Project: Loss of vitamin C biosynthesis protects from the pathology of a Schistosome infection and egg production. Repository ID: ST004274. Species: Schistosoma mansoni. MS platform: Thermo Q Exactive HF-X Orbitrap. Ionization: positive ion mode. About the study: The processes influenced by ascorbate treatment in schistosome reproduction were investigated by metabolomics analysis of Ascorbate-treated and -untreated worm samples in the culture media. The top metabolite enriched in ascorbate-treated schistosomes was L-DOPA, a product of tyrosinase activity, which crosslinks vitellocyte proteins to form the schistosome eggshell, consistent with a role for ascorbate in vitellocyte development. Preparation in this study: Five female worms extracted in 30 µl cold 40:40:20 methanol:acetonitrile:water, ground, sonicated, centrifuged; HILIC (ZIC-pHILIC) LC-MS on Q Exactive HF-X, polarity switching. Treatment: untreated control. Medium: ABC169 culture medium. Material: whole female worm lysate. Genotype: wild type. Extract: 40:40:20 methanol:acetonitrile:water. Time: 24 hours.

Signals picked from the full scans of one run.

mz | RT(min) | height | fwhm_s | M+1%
225.389 | 0.30 | 3.7e3 | 11 | -
77.810 | 0.30 | 1.1e3 | 11 | -
300.470 | 0.52 | 1.8e3 | 36 | -
77.845 | 0.59 | 1.0e3 | 13 | -
223.063 | 0.61 | 3.6e3 | 9 | -
77.868 | 0.70 | 1.1e3 | 7 | -
300.471 | 0.79 | 1.6e3 | 8 | -
77.811 | 0.83 | 1.2e3 | 28 | -
77.879 | 0.90 | 1.3e3 | 16 | -
225.394 | 0.92 | 2.2e3 | 9 | -
568.456 | 1.10 | 2.5e6 | 6 | -
286.200 | 1.10 | 2.5e6 | 10 | -
369.181 | 1.10 | 2.2e6 | 7 | -
253.179 | 1.10 | 2.1e6 | 7 | -
537.164 | 1.10 | 2.1e6 | 6 | -
111.044 | 1.10 | 2.0e6 | 6 | -
267.171 | 1.10 | 2.0e6 | 10 | -
385.164 | 1.10 | 2.0e6 | 10 | -
135.080 | 1.10 | 1.7e6 | 14 | -
251.163 | 1.10 | 1.7e6 | 9 | -
576.409 | 1.10 | 1.6e6 | 8 | -
551.327 | 1.10 | 1.6e6 | 7 | -
175.111 | 1.10 | 1.5e6 | 7 | -
680.479 | 1.10 | 1.4e6 | 9 | -
179.106 | 1.10 | 1.2e6 | 11 | -
255.194 | 1.10 | 1.2e6 | 8 | -
377.191 | 1.10 | 1.1e6 | 6 | -
103.054 | 1.10 | 9.6e5 | 8 | -
542.352 | 1.12 | 2.5e6 | 6 | -
546.399 | 1.12 | 2.4e6 | 7 | -
620.436 | 1.12 | 2.3e6 | 8 | -
308.278 | 1.12 | 2.3e6 | 10 | -
403.174 | 1.12 | 2.3e6 | 8 | -
328.211 | 1.12 | 2.3e6 | 10 | -
153.127 | 1.12 | 2.2e6 | 5 | -
409.161 | 1.12 | 2.2e6 | 5 | -
586.378 | 1.12 | 2.2e6 | 12 | -
696.523 | 1.12 | 2.1e6 | 11 | -
332.206 | 1.12 | 2.1e6 | 12 | -
502.372 | 1.12 | 2.0e6 | 8 | -
